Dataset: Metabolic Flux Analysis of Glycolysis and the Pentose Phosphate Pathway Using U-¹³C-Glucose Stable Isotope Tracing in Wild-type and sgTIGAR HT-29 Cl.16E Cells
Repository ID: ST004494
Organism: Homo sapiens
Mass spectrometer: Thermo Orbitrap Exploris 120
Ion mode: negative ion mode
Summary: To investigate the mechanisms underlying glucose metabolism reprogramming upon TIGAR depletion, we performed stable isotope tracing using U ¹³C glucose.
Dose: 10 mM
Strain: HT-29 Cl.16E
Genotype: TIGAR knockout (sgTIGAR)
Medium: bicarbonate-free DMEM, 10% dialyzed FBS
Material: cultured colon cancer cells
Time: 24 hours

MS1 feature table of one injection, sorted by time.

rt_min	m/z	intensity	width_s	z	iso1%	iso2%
5.79	195.0331	6.9e5	2	-	-	-
5.79	554.8229	6.7e5	4	-	-	-
5.79	117.0104	6.1e5	1	-	-	-
5.79	296.9825	2.9e5	2	-	-	-
5.79	168.9812	6.9e5	1	-	-	-
5.79	456.8462	6.2e5	4	-	-	-
5.79	179.8844	3.0e5	2	-	-	-
5.79	576.8051	2.6e5	2	-	-	-
5.79	772.7593	2.2e5	4	-	-	-
5.80	247.0320	5.5e5	2	-	-	-
5.80	88.0404	2.0e5	6	-	-	-
5.80	411.0218	2.1e6	2	-	-	-
5.80	410.0184	1.6e6	2	-	-	-
5.80	408.0117	1.3e6	2	-	-	-
5.80	409.0151	6.6e5	2	-	-	-
5.80	91.0505	5.7e5	15	-	-	-
5.80	296.8201	2.7e5	2	1	23	-
5.80	282.0451	2.0e5	5	-	-	-
5.81	141.0170	1.5e6	3	-	-	-
5.81	699.0536	1.2e6	2	-	-	-
5.81	698.0502	9.2e5	2	-	-	-
5.81	696.0436	6.6e5	2	1	62	-
5.81	691.0264	3.2e5	2	-	-	-
5.81	819.0125	3.1e5	1	-	-	-
5.81	720.0319	2.8e5	2	-	-	-
5.81	721.0356	2.4e5	2	-	-	-
5.81	115.0037	1.3e6	2	-	-	-
5.81	601.0765	8.4e5	2	-	-	-
5.81	600.0734	7.0e5	2	-	-	-
5.81	598.0668	5.9e5	2	1	53	-
5.81	402.9949	4.5e5	2	-	-	-
5.81	565.0479	2.7e5	2	-	-	-
5.82	570.0646	1.1e6	2	-	-	-
5.82	150.9706	5.4e5	1	-	-	-
5.82	203.0822	3.3e5	3	-	-	-
5.82	550.9977	2.6e5	1	-	-	-
5.82	679.0199	2.1e5	1	-	-	-
5.82	812.1125	3.5e5	2	-	-	-
5.82	427.9641	3.1e5	2	-	-	-
5.82	514.0327	3.0e5	2	1	49	-
5.82	811.1091	3.0e5	1	-	-	-
5.82	453.0210	2.7e5	1	-	-	-
5.82	203.0230	2.6e5	6	-	-	-
5.82	331.0555	2.5e5	2	-	-	-
5.82	192.0179	2.0e6	1	-	-	-
5.82	117.0104	1.8e6	2	-	-	-
5.82	435.0523	1.4e6	2	-	-	-
5.82	134.0176	9.2e5	5	-	-	-
5.82	241.0119	8.6e5	2	-	-	-
5.82	197.0398	7.4e5	1	-	-	-
5.82	71.0139	6.0e5	5	-	-	-
5.82	171.9913	4.6e5	2	-	-	-
5.82	513.0293	3.3e5	2	-	-	-
5.82	642.0748	2.4e5	2	-	-	-
5.83	141.0169	1.3e6	1	-	-	-
5.83	150.9707	8.2e5	1	1	10	-
5.83	92.0345	7.7e5	4	-	-	-
5.83	643.0777	3.3e5	1	1	60	-
5.83	114.0561	2.8e5	23	-	-	-
5.83	429.0320	2.3e5	3	-	-	-
5.83	454.0243	2.0e5	2	-	-	-
5.83	74.0239	1.6e6	1	-	-	-
5.83	111.0088	1.1e6	1	-	-	-
5.83	198.9178	8.0e5	1	-	-	-
5.83	430.0354	5.3e5	2	-	-	-
5.83	200.9472	4.1e5	2	-	-	-
5.83	80.9633	2.7e5	3	-	-	-
5.83	102.9703	2.4e5	2	-	-	-
5.83	637.0579	2.3e5	2	-	-	-
5.84	120.9809	1.9e6	2	-	-	-
5.84	117.0104	1.8e6	4	-	-	-
5.84	115.0037	1.7e6	2	-	-	-
5.84	195.0331	1.6e6	2	-	-	-
5.84	232.0105	1.5e6	3	1	6	-
5.84	197.0398	1.3e6	2	-	-	-
5.84	443.0462	9.3e5	3	1	7	-
5.84	311.9768	7.0e5	2	-	-	-
5.84	74.9998	4.9e5	6	-	-	-
5.84	941.1121	4.8e5	2	-	-	-
5.84	116.0071	3.8e5	8	-	-	-
5.84	271.9843	3.7e5	2	-	-	-
5.84	89.0244	3.7e5	12	-	-	-
5.84	387.9717	3.3e5	2	-	-	-
5.84	403.0537	3.1e5	2	-	-	-
5.84	614.0895	2.7e5	2	-	-	-
5.84	712.0662	2.5e5	1	-	-	-
5.84	91.0311	2.0e5	8	-	-	-
5.84	501.0307	1.2e6	2	1	14	-
5.84	519.0412	1.2e6	2	1	11	-
5.84	865.1180	1.1e6	2	1	25	-
5.84	730.0771	8.3e5	2	1	20	-
5.84	73.0206	8.2e5	4	-	-	-
5.84	194.0298	6.3e5	2	-	-	-
5.84	523.0125	3.3e5	2	-	-	-
5.84	87.0087	2.9e5	7	-	-	-
5.85	654.0822	1.3e6	2	1	14	-
5.85	476.0784	5.7e5	2	-	-	-
5.85	887.1003	2.9e5	2	-	-	-
5.85	120.9809	1.7e6	2	-	-	-
5.85	112.0517	1.2e6	5	-	-	-
